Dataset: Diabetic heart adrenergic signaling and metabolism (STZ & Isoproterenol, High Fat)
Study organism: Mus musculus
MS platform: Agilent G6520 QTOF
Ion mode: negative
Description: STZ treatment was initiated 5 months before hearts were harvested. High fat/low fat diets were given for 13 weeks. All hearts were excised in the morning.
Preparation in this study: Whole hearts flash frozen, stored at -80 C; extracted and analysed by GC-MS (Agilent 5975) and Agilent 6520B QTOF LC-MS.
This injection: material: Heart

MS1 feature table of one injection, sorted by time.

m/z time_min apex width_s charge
177.042 29.20 1.0e3 43 -
120.038 29.20 8.2e2 67 -
284.268 29.20 7.7e2 22 -
273.882 29.20 7.0e2 5 -
230.916 29.20 6.3e2 55 -
280.980 29.22 6.2e2 9 -
311.910 29.22 5.6e2 24 -
1017.962 29.23 1.1e3 231 -
302.930 29.23 7.3e2 15 -
335.903 29.25 9.9e2 35 -
675.487 29.25 6.0e2 59 -
380.978 29.27 9.7e2 32 -
433.290 29.27 8.5e2 12 -
358.886 29.27 6.3e2 18 -
390.309 29.28 1.2e3 33 -
292.891 29.28 1.2e3 31 -
442.132 29.30 6.5e2 7 -
325.028 29.32 1.2e3 93 -
314.904 29.32 8.4e2 15 -
138.941 29.32 7.2e2 101 -
271.100 29.32 7.0e2 33 -
461.280 29.32 6.9e2 27 -
465.135 29.33 8.2e2 13 -
380.903 29.33 6.7e2 9 -
281.249 29.33 6.3e2 21 -
275.107 29.37 1.2e3 106 -
174.957 29.37 1.1e3 34 -
407.279 29.38 6.9e2 16 -
276.929 29.38 6.6e2 15 -
494.971 29.38 6.0e2 79 -
440.872 29.38 6.0e2 27 -
938.998 29.40 1.0e3 400 -
249.036 29.40 8.1e2 22 -
293.179 29.42 1.1e3 31 -
156.949 29.42 7.3e2 49 -
700.505 29.42 5.8e2 11 -
287.913 29.43 6.2e2 37 -
195.033 29.43 5.8e2 16 -
337.898 29.45 8.6e2 33 -
339.197 29.45 7.4e2 15 -
285.099 29.47 1.0e3 56 -
280.903 29.47 7.6e2 9 -
242.963 29.47 5.8e2 9 -
173.958 29.48 1.1e3 81 -
275.110 29.48 9.8e2 7 -
177.043 29.48 9.1e2 14 -
157.123 29.48 8.0e2 23 -
276.935 29.48 7.3e2 22 -
230.987 29.48 6.5e2 56 -
302.934 29.48 5.6e2 7 -
1010.006 29.50 7.9e2 58 -
350.861 29.52 9.1e2 44 -
784.625 29.52 8.5e2 17 -
310.902 29.52 6.6e2 43 -
192.912 29.52 6.0e2 28 -
396.862 29.53 9.1e2 64 -
197.811 29.53 6.1e2 10 -
465.125 29.55 1.1e3 21 -
314.908 29.58 1.0e3 41 -
273.884 29.58 1.0e3 57 -
171.138 29.58 7.0e2 41 -
313.911 29.58 5.9e2 22 -
188.940 29.58 5.6e2 37 -
487.279 29.60 7.6e2 54 -
311.168 29.62 1.0e3 50 -
280.984 29.62 8.4e2 26 -
280.902 29.62 6.7e2 16 -
693.971 29.63 7.4e2 39 -
380.901 29.63 6.9e2 22 -
241.219 29.65 8.9e2 12 -
1019.959 29.65 5.8e2 183 -
234.998 29.65 5.7e2 12 -
325.183 29.67 9.3e2 13 -
432.264 29.67 7.5e2 37 -
269.245 29.67 6.3e2 30 -
302.928 29.70 8.2e2 30 -
330.974 29.72 8.0e2 19 -
271.101 29.72 6.9e2 11 -
829.429 29.72 6.1e2 17 -
392.291 29.73 9.7e2 54 -
325.024 29.75 1.2e3 16 -
325.186 29.75 1.0e3 56 -
280.907 29.75 8.4e2 7 -
648.473 29.75 6.3e2 13 -
292.892 29.78 1.0e3 29 -
281.249 29.80 6.9e2 24 -
241.216 29.81 8.9e2 52 -
188.939 29.81 7.3e2 10 -
338.893 29.81 6.8e2 25 -
675.487 29.81 6.7e2 35 -
102.977 29.81 6.0e2 143 -
116.072 29.83 7.7e2 42 -
318.884 29.83 7.5e2 51 -
280.989 29.83 5.7e2 9 -
337.898 29.85 7.3e2 23 -
966.001 29.85 6.9e2 51 -
335.904 29.85 6.8e2 51 -
648.467 29.85 6.5e2 90 -
442.142 29.85 5.8e2 7 -
465.131 29.86 1.1e3 24 -
273.886 29.86 9.5e2 11 -
293.180 29.86 9.3e2 70 -
330.981 29.86 8.1e2 17 -
367.246 29.86 7.1e2 48 -
332.912 29.86 6.0e2 11 -
177.040 29.88 1.1e3 27 -
249.038 29.91 7.9e2 13 -
280.984 29.91 6.6e2 34 -
693.974 29.91 6.1e2 40 -
284.267 29.93 8.0e2 38 -
832.285 29.93 7.1e2 40 -
443.132 29.95 1.0e3 109 -
274.885 29.96 8.8e2 11 -
177.043 29.98 1.2e3 83 -
259.923 30.00 1.3e3 31 -
422.231 30.00 1.0e3 96 -
155.948 30.01 8.9e2 27 -
311.171 30.01 8.4e2 14 -
188.941 30.01 7.8e2 11 -
314.906 30.03 9.3e2 40 -
260.921 30.06 8.5e2 14 -
789.548 30.06 8.2e2 134 -
350.858 30.06 7.9e2 27 -
869.609 30.06 7.2e2 100 -
120.036 30.06 6.3e2 10 -
700.499 30.08 7.7e2 148 -
795.313 30.08 5.8e2 19 -
318.152 30.10 6.4e2 25 -
433.289 30.10 6.1e2 37 -
134.973 30.11 5.6e2 94 -
260.918 30.13 9.5e2 12 -
284.271 30.15 8.8e2 26 -
202.055 30.15 6.9e2 91 -
230.919 30.15 6.7e2 8 -
98.953 30.15 5.8e2 48 -
284.268 30.16 7.7e2 25 -
171.135 30.16 5.8e2 9 -
465.130 30.18 9.4e2 12 -
274.881 30.18 8.8e2 60 -
197.809 30.18 5.6e2 61 -
406.160 30.20 1.2e3 142 -
367.241 30.20 8.4e2 13 -
965.991 30.20 6.6e2 8 -
443.131 30.21 1.1e3 4 -
423.232 30.21 6.1e2 13 -
214.915 30.23 9.4e2 100 -
242.965 30.23 6.2e2 11 -
316.881 30.25 1.0e3 16 -
330.977 30.25 7.2e2 38 -
724.501 30.26 9.2e2 187 -
494.965 30.26 5.9e2 7 -
311.168 30.28 8.7e2 31 -
276.932 30.28 6.3e2 44 -
230.917 30.28 6.0e2 17 -
392.291 30.30 8.8e2 26 -
442.135 30.30 7.7e2 42 -
281.249 30.30 7.5e2 31 -
259.922 30.31 1.2e3 39 -
280.904 30.31 8.4e2 32 -
171.136 30.31 6.1e2 13 -
234.923 30.33 1.2e3 22 -
271.097 30.33 6.8e2 13 -
345.090 30.33 6.8e2 18 -
599.237 30.35 8.0e2 99 -
195.909 30.36 1.1e3 8 -
442.144 30.38 7.7e2 7 -
966.001 30.40 6.5e2 36 -
209.068 30.41 7.2e2 6 -
422.236 30.43 1.1e3 11 -
318.146 30.43 7.2e2 11 -
818.581 30.43 7.0e2 120 -
249.039 30.43 6.8e2 15 -
302.929 30.44 7.0e2 11 -
325.024 30.46 9.9e2 18 -
241.216 30.46 7.4e2 35 -
350.865 30.46 6.4e2 5 -
430.975 30.48 1.0e3 36 -
691.977 30.48 7.5e2 139 -
152.939 30.48 6.1e2 53 -
174.955 30.49 9.4e2 14 -
271.100 30.49 9.0e2 53 -
613.901 30.49 6.7e2 21 -
465.123 30.51 1.2e3 15 -
380.974 30.51 8.9e2 22 -
316.886 30.53 1.1e3 15 -
480.975 30.53 7.6e2 29 -
177.899 30.54 6.2e2 30 -
157.120 30.54 6.2e2 13 -
318.150 30.54 6.0e2 11 -
318.884 30.56 8.7e2 43 -
396.864 30.58 7.5e2 82 -
280.986 30.58 6.6e2 5 -
212.081 30.58 6.0e2 21 -
273.883 30.59 8.1e2 26 -
230.987 30.61 6.4e2 27 -
285.100 30.63 1.2e3 66 -
367.241 30.63 7.7e2 31 -
350.860 30.63 6.8e2 25 -
281.247 30.63 6.6e2 19 -
313.910 30.63 6.5e2 33 -
325.029 30.64 1.1e3 29 -
599.235 30.64 8.1e2 68 -
214.919 30.64 6.8e2 7 -
440.871 30.64 5.7e2 33 -
271.099 30.66 9.0e2 20 -
234.926 30.66 8.9e2 6 -
193.056 30.66 8.1e2 13 -
918.620 30.66 5.9e2 84 -
392.291 30.68 8.5e2 13 -
230.915 30.68 7.7e2 15 -
192.912 30.68 6.0e2 24 -
195.812 30.69 5.7e2 28 -
422.230 30.73 1.1e3 35 -
120.039 30.76 1.0e3 19 -
292.893 30.76 8.5e2 20 -
284.269 30.76 7.6e2 63 -
329.294 30.76 7.2e2 7 -
693.974 30.78 6.4e2 96 -
202.053 30.78 5.8e2 9 -
284.270 30.79 6.6e2 16 -
433.292 30.79 6.4e2 12 -
280.987 30.81 6.2e2 10 -
330.921 30.83 1.1e3 43 1
234.923 30.83 1.1e3 7 -
380.976 30.83 9.8e2 50 -
966.000 30.83 6.3e2 34 -
889.960 30.83 5.7e2 46 -
138.940 30.84 7.9e2 14 -
280.983 30.86 6.2e2 20 -
276.937 30.86 6.0e2 15 -
234.924 30.88 1.2e3 22 -
288.910 30.88 1.1e3 61 -
302.930 30.89 8.2e2 31 -
430.977 30.89 7.6e2 14 -
480.969 30.89 6.5e2 31 -
358.884 30.89 6.3e2 18 -
273.884 30.91 9.3e2 97 -
869.606 30.91 7.1e2 22 -
694.963 30.91 5.8e2 31 -
285.097 30.93 1.0e3 11 -
325.185 30.93 8.1e2 44 -
271.103 30.93 7.9e2 14 -
713.624 30.94 5.9e2 55 -
135.895 30.94 5.6e2 6 -
430.972 30.96 9.3e2 7 -
350.858 30.98 6.4e2 10 -
330.979 30.99 6.8e2 19 -
249.036 30.99 6.8e2 11 -
487.278 31.01 5.8e2 5 -
196.905 31.03 1.2e3 58 -
392.293 31.04 8.1e2 30 -
877.944 31.04 5.8e2 20 -
325.024 31.06 9.6e2 12 -
637.211 31.06 5.9e2 27 -
260.919 31.07 8.3e2 42 -
318.881 31.09 7.1e2 16 -
367.246 31.11 6.5e2 12 -
130.995 31.11 5.9e2 23 -
177.042 31.14 9.9e2 61 -
367.241 31.14 5.9e2 13 -
285.101 31.16 1.0e3 11 -
173.958 31.16 8.8e2 39 -
332.919 31.16 6.4e2 9 -
230.987 31.17 7.1e2 22 -
265.025 31.17 6.4e2 15 -
156.951 31.19 6.5e2 25 -
174.956 31.21 8.2e2 15 -
389.311 31.21 5.8e2 40 -
271.098 31.22 7.7e2 21 -
214.916 31.22 7.6e2 61 -
202.053 31.26 6.5e2 15 -
177.898 31.26 5.9e2 30 -
180.990 31.26 5.8e2 14 -
316.882 31.27 9.5e2 34 -
280.906 31.27 7.6e2 8 -
193.056 31.27 5.8e2 18 -
188.941 31.29 9.2e2 36 -
635.209 31.29 8.3e2 89 -
314.907 31.29 8.1e2 76 -
789.546 31.29 5.7e2 56 -
275.110 31.31 9.1e2 9 -
392.291 31.31 9.0e2 38 -
260.920 31.31 8.5e2 49 -
241.219 31.31 6.3e2 66 -
465.127 31.32 1.2e3 59 -
430.976 31.32 8.4e2 106 -
311.169 31.32 7.8e2 35 -
174.954 31.32 6.5e2 9 -
285.098 31.34 9.3e2 9 -
337.899 31.34 7.4e2 47 -
276.935 31.34 5.9e2 11 -
234.925 31.36 1.1e3 20 -
157.123 31.36 6.2e2 19 -
265.147 31.37 1.1e3 6 -
318.151 31.39 6.2e2 7 -
174.956 31.41 7.7e2 29 -
98.953 31.41 6.5e2 12 -
700.506 31.41 6.3e2 11 -
335.902 31.41 5.8e2 26 -
174.060 31.42 8.2e2 98 -
171.138 31.42 6.0e2 59 -
332.268 31.44 8.5e2 10 -
442.136 31.44 7.8e2 24 -
600.231 31.44 5.8e2 7 -
276.930 31.46 5.6e2 14 -
330.979 31.47 9.5e2 11 -
316.878 31.47 7.8e2 7 -
330.921 31.49 8.9e2 28 -
271.103 31.51 8.6e2 17 -
358.881 31.51 6.1e2 54 -
380.977 31.52 6.7e2 32 -
818.583 31.52 5.9e2 34 -
209.069 31.56 7.9e2 21 -
102.976 31.56 7.1e2 51 -
380.904 31.56 6.5e2 22 -
180.992 31.57 5.9e2 72 -
599.234 31.59 8.5e2 117 -
700.494 31.59 6.9e2 12 -
138.940 31.59 6.8e2 47 -
318.882 31.61 7.7e2 86 -
280.982 31.61 7.4e2 37 -
274.882 31.64 7.9e2 44 -
199.171 31.64 5.8e2 16 -
828.991 31.66 1.1e3 283 -
367.242 31.66 8.1e2 28 -
234.999 31.66 5.7e2 7 -
156.949 31.67 6.9e2 43 -
202.054 31.67 6.1e2 32 -
288.912 31.69 1.2e3 55 -
329.289 31.69 7.2e2 51 -
214.912 31.69 6.5e2 7 -
318.150 31.69 5.7e2 17 -
877.950 31.71 5.8e2 30 -
423.231 31.72 6.2e2 64 -
274.053 31.72 6.2e2 34 -
249.039 31.72 5.7e2 7 -
648.470 31.74 5.7e2 32 -
285.097 31.75 1.0e3 12 -
700.499 31.75 8.1e2 31 -
230.919 31.75 6.0e2 25 -
263.008 31.77 1.1e3 105 -
330.923 31.79 1.1e3 8 -
442.139 31.79 8.5e2 10 -
227.202 31.79 7.9e2 46 -
188.939 31.79 7.1e2 17 -
869.611 31.82 7.2e2 66 -
135.897 31.82 6.1e2 36 -
199.807 31.82 5.6e2 38 -
332.271 31.85 9.6e2 52 -
130.994 31.85 6.5e2 24 -
337.900 31.85 5.6e2 14 -
316.883 31.87 1.2e3 58 -
285.102 31.87 1.1e3 9 -
302.929 31.87 6.7e2 9 -
691.977 31.90 6.9e2 48 -
1019.961 31.92 6.2e2 57 -
141.013 31.94 7.0e2 6 -
465.133 31.95 1.2e3 35 -
249.040 31.95 8.2e2 16 -
480.971 31.95 6.2e2 38 -
422.232 31.97 1.0e3 36 -
284.267 31.97 8.5e2 11 -
234.999 31.97 6.3e2 25 -
173.958 31.99 9.6e2 47 -
233.923 31.99 9.4e2 9 -
274.882 31.99 7.7e2 58 -
599.239 31.99 6.6e2 7 -
156.952 31.99 5.6e2 10 -
389.307 31.99 5.6e2 35 -
330.920 32.00 1.0e3 78 -
785.624 32.00 8.6e2 87 -
600.239 32.04 7.0e2 22 -
367.244 32.05 7.9e2 37 -
818.583 32.05 5.7e2 41 -
192.910 32.09 6.9e2 87 -
648.469 32.09 5.7e2 31 -
174.956 32.10 8.2e2 61 -
233.926 32.12 1.2e3 112 -
422.235 32.12 8.9e2 9 -
281.250 32.12 7.9e2 48 -
195.811 32.12 6.5e2 82 -
889.958 32.12 6.0e2 21 -
327.025 32.12 5.9e2 5 -
260.920 32.14 8.6e2 35 -
171.139 32.14 6.5e2 26 -
230.986 32.15 7.4e2 14 -
177.044 32.17 9.8e2 21 -
116.072 32.17 6.0e2 116 -
141.015 32.19 6.6e2 43 -
700.504 32.19 5.6e2 12 -
325.028 32.20 1.2e3 78 -
156.950 32.22 7.5e2 20 -
392.296 32.22 6.9e2 8 -
280.906 32.22 6.3e2 22 -
174.062 32.22 5.6e2 7 -
120.038 32.24 1.0e3 120 -
256.237 32.24 8.6e2 85 -
152.940 32.24 6.2e2 45 -
214.913 32.25 6.6e2 24 -
271.100 32.27 1.0e3 46 -
